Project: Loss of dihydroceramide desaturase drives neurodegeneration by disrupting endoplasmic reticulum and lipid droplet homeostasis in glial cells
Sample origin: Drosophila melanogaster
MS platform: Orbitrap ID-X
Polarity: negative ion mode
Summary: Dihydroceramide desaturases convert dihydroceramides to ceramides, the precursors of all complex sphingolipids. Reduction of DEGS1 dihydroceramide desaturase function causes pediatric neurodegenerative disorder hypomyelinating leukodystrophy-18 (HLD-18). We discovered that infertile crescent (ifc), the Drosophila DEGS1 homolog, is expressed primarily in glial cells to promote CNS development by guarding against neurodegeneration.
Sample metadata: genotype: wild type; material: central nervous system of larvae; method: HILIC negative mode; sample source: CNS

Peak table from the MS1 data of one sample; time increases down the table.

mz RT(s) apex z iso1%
211.001 395 1.9e3 - -
162.067 395 1.8e3 - -
116.928 397 1.4e4 - -
122.907 397 9.2e3 - -
312.025 397 7.7e3 - -
174.956 397 6.4e3 - -
125.900 397 5.5e3 - -
274.105 397 5.4e3 - -
170.997 397 5.1e3 - -
157.123 397 4.2e3 - -
110.025 397 3.2e3 - -
154.942 397 2.7e3 - -
148.051 397 2.5e3 - -
127.015 397 1.9e3 - -
176.932 399 5.5e3 - -
118.951 399 4.0e3 - -
197.895 399 3.9e3 - -
308.058 399 3.6e3 - -
198.917 399 2.4e3 - -
180.952 399 2.4e3 - -
280.036 399 2.2e3 - -
292.918 401 1.8e4 - -
334.880 401 1.1e4 - -
124.040 401 2.2e3 - -
512.825 403 1.3e4 - -
586.856 403 5.1e3 - -
96.962 403 2.1e3 - -
158.923 405 5.5e3 - -
135.045 405 4.1e3 - -
608.838 405 3.6e3 - -
294.928 405 3.6e3 - -
298.070 405 2.8e3 - -
97.974 405 2.5e3 - -
684.834 405 2.3e3 - -
96.946 405 1.9e3 - -
132.946 405 1.8e3 - -
98.974 407 1.8e4 - -
135.945 407 5.5e3 1 17
414.847 407 5.2e3 - -
196.892 407 4.5e3 - -
80.963 407 3.8e3 - -
198.918 407 3.6e3 - -
98.973 407 3.4e3 - -
116.928 407 3.3e3 - -
300.049 407 3.2e3 - -
742.888 407 2.4e3 - -
194.938 407 2.0e3 - -
306.077 407 1.8e3 - -
610.802 408 2.0e4 - -
118.951 408 6.2e3 - -
91.029 408 4.3e3 - -
96.009 408 3.7e3 - -
341.109 408 3.3e3 - -
116.934 408 3.0e3 - -
326.989 408 2.6e3 - -
180.952 408 2.1e3 - -
115.051 408 1.9e3 - -
439.087 408 1.9e3 - -
123.056 408 1.8e3 - -
136.962 408 1.8e3 - -
115.003 410 2.3e4 - -
347.040 410 1.1e4 1 15
174.956 410 6.8e3 - -
412.883 410 6.8e3 - -
302.534 410 6.6e3 - -
157.052 410 4.6e3 - -
115.002 410 3.2e3 - -
71.014 410 1.8e3 - -
510.861 412 3.9e3 - -
130.931 412 3.3e3 - -
67.342 412 2.5e3 - -
199.170 412 2.3e3 - -
101.061 412 2.1e3 - -
238.977 412 2.0e3 - -
275.022 414 2.2e4 1 6
71.014 414 3.9e3 - -
152.985 414 1.9e3 - -
230.991 416 1.3e4 - -
274.026 416 4.9e3 - -
105.936 416 4.7e3 - -
644.910 416 3.4e3 - -
130.051 416 3.1e3 - -
116.007 416 2.8e3 - -
534.805 416 2.2e3 - -
105.046 416 2.0e3 - -
137.940 416 1.8e3 - -
179.056 418 6.1e3 - -
152.986 418 6.1e3 - -
109.041 418 4.5e3 - -
333.060 418 4.4e3 - -
142.051 418 3.5e3 - -
110.025 418 2.8e3 - -
96.977 418 2.7e3 - -
129.056 418 2.6e3 - -
87.045 418 2.2e3 - -
488.879 418 2.0e3 - -
115.051 420 1.8e3 - -
97.041 422 2.0e4 - -
510.861 422 3.2e3 - -
138.031 422 2.7e3 - -
144.020 422 2.2e3 - -
90.971 422 1.9e3 - -
200.986 422 1.9e3 - -
83.025 424 2.1e4 - -
160.025 424 4.7e3 - -
76.970 424 4.3e3 - -
102.020 424 4.0e3 - -
322.045 424 3.9e3 - -
130.041 424 3.9e3 - -
117.019 424 3.6e3 - -
94.013 424 3.5e3 - -
512.821 424 2.8e3 - -
531.921 424 2.7e3 - -
75.009 424 2.6e3 - -
139.051 424 2.4e3 - -
81.046 424 2.2e3 - -
116.035 425 2.2e4 1 4
412.883 425 6.8e3 - -
314.906 425 5.3e3 - -
128.033 425 5.0e3 - -
142.051 425 4.9e3 - -
237.989 425 4.7e3 - -
125.900 425 4.2e3 - -
91.020 425 3.8e3 - -
155.046 425 2.8e3 - -
144.975 425 2.8e3 - -
86.025 425 2.2e3 - -
174.040 425 2.1e3 - -
122.025 425 2.0e3 - -
534.807 425 1.9e3 - -
254.913 427 1.4e4 - -
236.903 427 1.0e4 - -
157.052 427 8.6e3 - -
140.010 427 8.4e3 - -
135.945 427 5.1e3 - -
133.040 427 3.8e3 - -
116.934 427 3.7e3 - -
108.020 427 3.2e3 - -
85.029 427 3.0e3 - -
124.040 427 2.7e3 - -
180.952 427 2.7e3 - -
100.040 427 2.5e3 - -
154.942 427 2.4e3 - -
239.008 427 1.9e3 - -
117.046 427 1.9e3 - -
255.229 429 1.1e4 - -
144.020 429 2.8e3 - -
112.040 429 2.6e3 - -
85.004 429 2.4e3 - -
524.000 431 1.2e4 - -
194.906 431 5.4e3 - -
283.259 431 4.6e3 - -
130.051 431 4.3e3 - -
157.123 431 4.3e3 - -
117.019 431 3.7e3 - -
621.977 431 3.4e3 - -
164.071 431 3.0e3 - -
158.036 431 2.9e3 - -
197.895 431 2.8e3 - -
127.051 431 2.6e3 - -
103.015 431 2.6e3 - -
99.045 431 2.3e3 - -
98.967 431 2.2e3 - -
107.050 431 2.0e3 - -
356.999 433 9.0e3 - -
125.900 433 6.1e3 - -
135.045 433 5.7e3 - -
170.997 433 5.1e3 - -
346.056 433 4.6e3 - -
106.041 433 4.1e3 - -
109.041 433 4.1e3 - -
118.041 433 3.6e3 - -
148.051 433 3.0e3 - -
141.030 433 3.0e3 - -
214.833 433 3.0e3 - -
122.036 433 2.4e3 - -
132.057 433 2.4e3 - -
448.005 433 2.0e3 - -
145.050 433 1.9e3 - -
153.030 433 1.9e3 - -
258.002 433 1.9e3 - -
143.071 433 1.8e3 - -
141.020 435 1.1e4 - -
174.947 435 8.2e3 - -
114.936 435 7.8e3 - -
99.926 435 5.2e3 - -
132.020 435 4.8e3 - -
412.884 435 4.1e3 - -
162.982 435 3.4e3 - -
314.880 435 3.0e3 - -
120.057 435 2.9e3 - -
90.971 435 2.6e3 - -
115.051 435 2.6e3 - -
111.056 435 2.6e3 - -
306.077 435 2.5e3 - -
139.051 435 2.4e3 - -
138.970 435 2.3e3 - -
162.031 435 2.0e3 - -
127.015 435 1.9e3 - -
150.056 435 1.9e3 - -
163.025 435 1.8e3 - -
76.970 437 4.4e3 - -
96.009 437 4.0e3 - -
125.035 437 3.3e3 - -
110.025 437 3.2e3 - -
107.934 437 2.8e3 - -
144.057 437 2.6e3 - -
123.056 437 2.5e3 - -
115.040 437 2.4e3 - -
135.056 437 2.0e3 - -
157.087 437 2.0e3 - -
216.928 439 8.0e3 - -
174.041 439 3.2e3 - -
180.952 439 3.0e3 - -
154.026 439 2.8e3 - -
155.046 439 2.8e3 - -
159.965 439 2.6e3 - -
160.025 441 1.1e4 - -
116.034 441 4.8e3 - -
157.123 441 4.4e3 - -
144.975 441 3.9e3 - -
94.013 441 3.7e3 - -
87.045 441 3.3e3 - -
234.914 441 2.8e3 - -
252.925 441 2.2e3 - -
356.862 441 2.2e3 - -
434.864 441 2.1e3 - -
171.139 441 2.0e3 - -
274.872 441 1.8e3 - -
89.024 443 2.0e4 - -
68.014 443 1.1e4 - -
116.025 443 5.9e3 - -
164.071 443 3.5e3 - -
195.906 443 3.0e3 - -
124.040 443 2.7e3 - -
146.036 443 2.0e3 - -
150.056 443 2.0e3 - -
132.929 443 1.8e3 - -
91.030 445 2.4e4 - -
289.033 445 9.9e3 - -
112.984 445 6.4e3 - -
170.997 445 3.7e3 - -
85.029 445 3.6e3 - -
120.057 445 3.1e3 - -
117.928 445 3.1e3 - -
111.056 445 2.7e3 - -
103.015 445 2.7e3 - -
165.030 445 2.5e3 - -
143.108 445 2.4e3 - -
154.947 445 2.2e3 - -
98.025 446 2.4e4 - -
221.060 446 1.5e4 - -
157.052 446 1.1e4 - -
126.903 446 9.9e3 - -
80.965 446 8.6e3 - -
147.030 446 6.7e3 - -
166.052 446 5.1e3 - -
142.051 446 4.7e3 - -
133.041 446 4.5e3 - -
117.019 446 4.2e3 - -
110.025 446 3.6e3 - -
129.019 446 3.4e3 - -
144.020 446 3.3e3 - -
143.035 446 3.3e3 - -
81.046 446 3.0e3 - -
162.031 446 3.0e3 - -
175.036 446 3.0e3 - -
136.040 446 3.0e3 - -
112.040 446 2.7e3 - -
169.098 446 2.5e3 - -
132.030 446 2.5e3 - -
319.037 446 2.4e3 - -
98.967 446 2.4e3 - -
146.025 446 2.1e3 - -
266.088 446 2.0e3 - -
135.020 446 1.9e3 - -
161.045 446 1.8e3 - -
156.041 446 1.8e3 - -
93.001 448 2.4e4 - -
156.946 448 1.1e4 - -
96.009 448 5.4e3 - -
144.975 448 4.6e3 - -
130.051 448 4.4e3 - -
90.971 448 4.1e3 - -
173.009 448 4.0e3 - -
108.020 448 3.8e3 - -
129.056 448 3.6e3 - -
136.051 448 3.6e3 - -
137.035 448 3.3e3 - -
171.102 448 3.0e3 - -
336.887 448 2.6e3 - -
103.004 448 1.9e3 - -
129.030 448 1.9e3 - -
112.004 450 3.0e3 - -
114.934 450 2.4e3 - -
158.944 450 2.2e3 - -
100.004 450 1.9e3 - -
73.029 450 1.9e3 - -
565.049 452 2.4e4 1 23
111.020 452 5.8e3 - -
154.026 452 3.6e3 - -
103.015 452 2.5e3 - -
94.030 452 2.5e3 - -
85.004 452 2.4e3 - -
134.036 452 2.1e3 - -
104.035 452 2.0e3 - -
134.047 454 1.4e4 - -
173.009 454 1.3e4 - -
116.927 454 1.0e4 - -
99.926 454 9.4e3 - -
117.929 454 4.8e3 - -
129.019 454 4.3e3 - -
172.063 454 3.9e3 - -
195.906 454 3.8e3 - -
127.051 454 3.1e3 - -
93.035 454 2.6e3 - -
199.170 454 2.6e3 - -
156.057 454 2.4e3 - -
272.884 454 2.4e3 - -
87.003 454 2.3e3 - -
132.057 454 2.2e3 - -
129.039 454 2.2e3 - -
127.015 454 1.8e3 - -
157.052 456 1.1e4 - -
142.041 456 3.8e3 - -
194.903 456 3.1e3 - -
107.934 456 3.0e3 - -
276.895 456 2.6e3 - -
136.962 456 2.6e3 - -
129.030 456 2.3e3 - -
159.031 458 5.4e3 - -
130.041 458 5.3e3 - -
94.013 458 4.2e3 - -
141.030 458 4.2e3 - -
172.958 458 4.2e3 - -
125.036 458 4.1e3 - -
135.945 458 3.8e3 - -
111.056 458 3.2e3 - -
155.046 458 3.2e3 - -
153.030 458 2.8e3 - -
194.937 458 2.7e3 - -
86.025 458 2.5e3 - -
122.036 458 2.3e3 - -
154.965 458 2.2e3 - -
166.957 458 2.1e3 - -
122.907 458 1.9e3 - -
138.031 460 5.9e3 - -
142.051 460 5.2e3 - -
143.035 460 3.4e3 - -
115.051 460 3.3e3 - -
158.036 460 3.1e3 - -
235.954 460 3.0e3 - -
132.030 460 2.2e3 - -
173.047 460 2.1e3 - -
217.022 460 2.1e3 - -
127.015 460 2.0e3 - -
255.229 462 1.2e4 1 10
157.123 462 4.6e3 - -
237.125 462 4.0e3 - -
164.072 462 3.8e3 - -
136.051 462 3.6e3 - -
98.967 462 3.0e3 - -
112.040 462 2.9e3 - -
162.982 462 2.9e3 - -
123.056 462 2.8e3 - -
187.098 462 2.2e3 - -
151.051 462 2.2e3 - -
158.082 462 2.1e3 - -
157.087 462 2.0e3 - -
123.020 462 2.0e3 - -
174.937 462 2.0e3 - -
104.035 462 1.9e3 - -
357.000 464 8.9e3 - -
114.056 464 8.4e3 - -
138.971 464 6.5e3 - -
283.259 464 6.4e3 - -
83.024 464 6.0e3 - -
125.900 464 5.3e3 - -
378.982 464 4.8e3 - -
194.937 464 4.2e3 - -
519.053 464 3.8e3 - -
107.934 464 3.5e3 - -
100.040 464 2.7e3 - -
122.025 464 2.3e3 - -
107.050 464 2.2e3 - -
143.071 464 2.1e3 - -
115.076 464 1.9e3 - -
160.051 464 1.8e3 - -
133.052 464 1.8e3 - -
144.066 464 1.8e3 - -
83.025 466 2.5e4 - -
96.959 466 2.1e4 - -
88.987 466 1.2e4 - -
156.946 466 1.1e4 - -
159.031 466 6.1e3 - -
356.990 466 5.0e3 - -
74.991 466 2.5e3 - -
129.030 466 2.1e3 - -
378.972 466 2.1e3 - -
155.036 466 1.9e3 - -
